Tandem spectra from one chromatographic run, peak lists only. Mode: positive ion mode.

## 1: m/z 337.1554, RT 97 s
++++ [>60%]: 337.1533. ++ [5-25%]: 277.2023, 279.0941. + [<5%]: 59.0604, 143.1247, 145.0764, 149.0953, 174.9222, 201.0451, 217.0163, 217.0319, 277.0239, 277.1480, 279.0826, 295.1905, 295.2184.

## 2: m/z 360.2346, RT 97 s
++++ [>60%]: 163.0740, 300.1941. +++ [25-60%]: 105.0337, 300.2115, 343.1674. ++ [5-25%]: 58.0670, 59.0601, 105.0465, 115.0359, 195.0343, 299.1934, 342.2517. + [<5%]: 302.2154, 343.1047.

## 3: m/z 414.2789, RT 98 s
++++ [>60%]: 294.1814. +++ [25-60%]: 100.1123, 271.1526, 293.1792, 397.2974. ++ [5-25%]: 165.0897, 312.1931, 354.2025, 414.2786. + [<5%]: 83.0861, 89.0593, 121.0639, 293.2799, 311.1887, 353.1956.

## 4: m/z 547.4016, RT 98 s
++++ [>60%]: 184.0727, 293.1783. +++ [25-60%]: 185.0758, 487.2058. ++ [5-25%]: 232.9822, 311.1886, 529.3456. + [<5%]: 86.0974, 124.9991, 488.2726.

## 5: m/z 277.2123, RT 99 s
++++ [>60%]: 217.0181. +++ [25-60%]: 277.2097. ++ [5-25%]: 98.9762, 157.0185. + [<5%]: 116.9862, 157.0510, 158.0100, 158.0186, 158.9960, 217.0835.

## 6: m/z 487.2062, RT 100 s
++++ [>60%]: 487.2067. +++ [25-60%]: 232.9828. ++ [5-25%]: 148.8887, 250.9949, 367.1935, 427.0149. + [<5%]: 59.0637, 146.8730, 269.0035, 293.1714, 324.9063, 367.1020, 367.1790, 429.2353, 445.0239.

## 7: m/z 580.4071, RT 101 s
++++ [>60%]: 522.3535. +++ [25-60%]: 184.0733. ++ [5-25%]: 580.4063. + [<5%]: 504.3438.

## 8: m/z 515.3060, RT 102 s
++++ [>60%]: 515.3121. ++ [5-25%]: 104.1091, 240.0995, 455.1693, 478.3274. + [<5%]: 86.0972, 162.9490, 184.0741, 192.9553, 203.0471, 217.0141, 293.1740, 313.2710, 321.2408, 351.0253, 431.1885, 435.1834, 478.2577, 478.3108, 485.7752, 485.7950, 497.0723, 513.6509.

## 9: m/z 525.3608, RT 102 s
++++ [>60%]: 525.3640. +++ [25-60%]: 184.0724. ++ [5-25%]: 185.0766, 186.0777. + [<5%]: 86.0970, 125.0004, 127.0052, 187.0817, 331.2209, 507.3493, 507.3672, 523.6709.

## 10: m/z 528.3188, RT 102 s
++++ [>60%]: 469.2894. +++ [25-60%]: 339.2882, 387.2878. ++ [5-25%]: 104.1074, 240.1024, 273.2653, 289.2683, 321.2094, 345.2978, 478.3260, 498.7831, 504.2807, 526.6823. + [<5%]: 67.0571, 86.0973, 131.0097, 135.1142, 162.9422, 184.0702, 286.9413, 313.2827, 343.3153, 343.3319, 359.1846, 419.1943, 431.1854, 457.2024, 504.3438, 526.6393, 526.7374.

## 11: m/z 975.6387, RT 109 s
++++ [>60%]: 522.3550. +++ [25-60%]: 975.6392. ++ [5-25%]: 184.0725, 496.3382.

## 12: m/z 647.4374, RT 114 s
++++ [>60%]: 647.4322. +++ [25-60%]: 343.1966, 548.3663. ++ [5-25%]: 184.0732, 293.1780, 319.1923, 367.2123, 453.3215, 505.3591. + [<5%]: 104.1075, 185.0794, 195.0369, 227.1315, 259.0669, 292.1775, 321.1960, 344.2592, 345.2104, 345.2379, 347.2062, 365.1911, 366.1978, 366.2140, 367.1908, 453.2569, 453.2758, 457.2243, 506.3622, 543.2473, 544.3251, 562.3139, 587.2584, 587.3073, 587.3296, 587.3911, 588.3013.

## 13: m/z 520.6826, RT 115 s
++++ [>60%]: 184.0735. +++ [25-60%]: 457.2002, 475.2232. ++ [5-25%]: 104.1065, 192.9551, 195.0395, 321.2109, 339.2933, 458.2198, 460.2490, 461.2508, 461.2680, 489.7812, 498.7907, 499.2870, 502.3246, 503.3138, 504.3553. + [<5%]: 86.1005, 100.1130, 124.9998, 181.0353, 217.0181, 238.9929, 363.1742, 401.1908, 457.1747, 476.2075, 490.3040, 503.3748.

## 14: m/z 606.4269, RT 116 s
++++ [>60%]: 548.3697. +++ [25-60%]: 184.0729, 325.2104, 326.2148. ++ [5-25%]: 606.4293. + [<5%]: 217.0152, 412.0400, 530.3602.

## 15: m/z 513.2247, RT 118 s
++++ [>60%]: 513.2217. ++ [5-25%]: 232.9819, 319.1938. + [<5%]: 146.8748, 148.8886, 184.0742, 185.0760, 186.0777, 250.9944, 317.1779, 337.2073, 341.2946, 351.2664, 453.2221, 477.2107, 495.3419, 495.3623, 511.5677.

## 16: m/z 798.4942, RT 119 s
++++ [>60%]: 457.2018, 518.2559, 798.4927. ++ [5-25%]: 475.2180, 518.3289, 737.4341. + [<5%]: 737.4645, 781.4897.

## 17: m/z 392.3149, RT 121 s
++++ [>60%]: 392.3111. +++ [25-60%]: 262.1761. ++ [5-25%]: 276.1913, 374.3063. + [<5%]: 81.0191, 94.0267, 113.0597, 149.0239, 150.0253, 150.0880, 164.1073, 167.0333, 192.1358, 195.0361, 206.1505, 207.1520, 221.1759, 236.1715, 250.1795, 264.1924, 271.9394, 289.9423, 304.2231, 319.1947, 331.2935, 332.1978, 334.1667, 357.2880.

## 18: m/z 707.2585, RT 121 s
++++ [>60%]: 427.0110, 647.4520, 707.2484. ++ [5-25%]: 293.1771, 319.1923, 324.9054, 367.2161, 427.2357, 445.0185, 513.2137. + [<5%]: 146.8746, 184.0742, 232.9819, 282.2768, 283.2791, 300.2906, 311.1897, 648.4474.

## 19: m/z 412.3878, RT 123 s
++++ [>60%]: 59.0625, 412.3891. +++ [25-60%]: 100.1128, 217.0178, 218.0211. ++ [5-25%]: 83.0882, 149.0190, 228.2014, 232.9850, 292.2164, 293.0090, 293.1833, 311.1875, 319.2898, 352.0436, 354.3392, 395.3833. + [<5%]: 69.0679, 109.0999, 121.0302, 121.1016, 125.1315, 143.1414, 150.0303, 151.0251, 185.2023, 214.1825, 242.2175, 281.1751, 292.0232, 324.3390, 336.3239, 352.3212, 371.2035, 371.2253, 395.3138.

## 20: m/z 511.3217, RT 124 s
++++ [>60%]: 184.0732. +++ [25-60%]: 185.0760, 493.3484. ++ [5-25%]: 104.1075, 105.1108, 124.9995, 328.2931. + [<5%]: 86.0972, 166.0620, 258.1107, 434.2727, 509.7306.

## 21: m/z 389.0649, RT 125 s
++++ [>60%]: 195.0360. +++ [25-60%]: 116.9679. ++ [5-25%]: 371.0555, 389.0657. + [<5%]: 134.9781, 152.9892.

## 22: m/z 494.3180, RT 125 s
++++ [>60%]: 195.0355. +++ [25-60%]: 494.3222. ++ [5-25%]: 116.9690, 184.0742, 282.2776, 353.3050. + [<5%]: 134.9783, 477.3097.

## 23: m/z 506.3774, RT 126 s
++++ [>60%]: 365.3035. ++ [5-25%]: 488.3126. + [<5%]: 100.1135, 184.0718, 273.2606, 334.3105, 433.1537.

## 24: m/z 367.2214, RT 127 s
++++ [>60%]: 307.1933. +++ [25-60%]: 367.2221. ++ [5-25%]: 195.0347, 293.1797, 308.1951, 325.1965. + [<5%]: 88.0774, 203.1459, 271.1346, 280.0946, 306.2344, 307.2206.

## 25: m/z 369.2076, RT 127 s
++++ [>60%]: 352.3165, 369.2069. ++ [5-25%]: 147.1212, 295.1812, 309.0576, 309.2241, 335.2843. + [<5%]: 59.0613, 81.0714, 161.1286, 195.1360, 248.9730, 309.1867, 327.2107.

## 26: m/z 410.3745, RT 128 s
++++ [>60%]: 410.3740. +++ [25-60%]: 59.0621, 149.0227. ++ [5-25%]: 261.1525, 351.2490, 393.2283. + [<5%]: 57.0736, 100.1143, 113.1319, 115.0742, 115.0791, 167.0365, 168.1747, 279.1675, 309.1730, 335.3033, 351.2672, 375.2737, 393.3381.

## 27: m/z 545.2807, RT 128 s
++++ [>60%]: 217.0177. ++ [5-25%]: 351.2490, 545.2761. + [<5%]: 485.2527, 486.2666.

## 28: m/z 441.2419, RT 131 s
++++ [>60%]: 441.2398. ++ [5-25%]: 321.2020. + [<5%]: 59.0626, 88.0789, 100.1116, 101.1175, 116.9677, 131.0872, 149.0214, 152.9913, 195.0347, 277.0581, 279.2461, 308.1554, 319.2021, 320.9832, 323.1808, 336.2993, 339.2344, 340.2188, 345.2081, 354.3409, 364.2003, 367.1797, 367.2003, 380.9591, 381.1880, 381.2374, 382.3266, 383.3050, 405.2265, 405.3503, 406.2516, 423.3501, 424.2643, 424.3402.

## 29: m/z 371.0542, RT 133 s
++++ [>60%]: 195.0371, 336.3275, 371.0536. +++ [25-60%]: 59.0621, 116.9684, 329.0062. ++ [5-25%]: 134.9796, 161.0306, 173.0137, 184.8592, 186.0158, 232.9857, 266.9931, 268.2675, 268.9542, 293.0028, 311.0011, 311.1598, 353.0566, 354.3300, 355.0668. + [<5%]: 73.0492, 88.9376, 118.9793, 129.0545, 178.1660, 210.1876, 250.9963, 310.1647, 310.9619, 313.1688, 329.0331, 353.0323, 353.1465, 353.2036, 356.2192.

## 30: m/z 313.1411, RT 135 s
++++ [>60%]: 295.1942. +++ [25-60%]: 149.0230. ++ [5-25%]: 91.0549, 295.0818. + [<5%]: 59.0637, 119.0788, 205.0844, 205.0967, 217.0193, 296.1414.

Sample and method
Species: Homo sapiens
This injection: material: cultured liver cells; method: positive mode QTOF; strain: HepG2
Study: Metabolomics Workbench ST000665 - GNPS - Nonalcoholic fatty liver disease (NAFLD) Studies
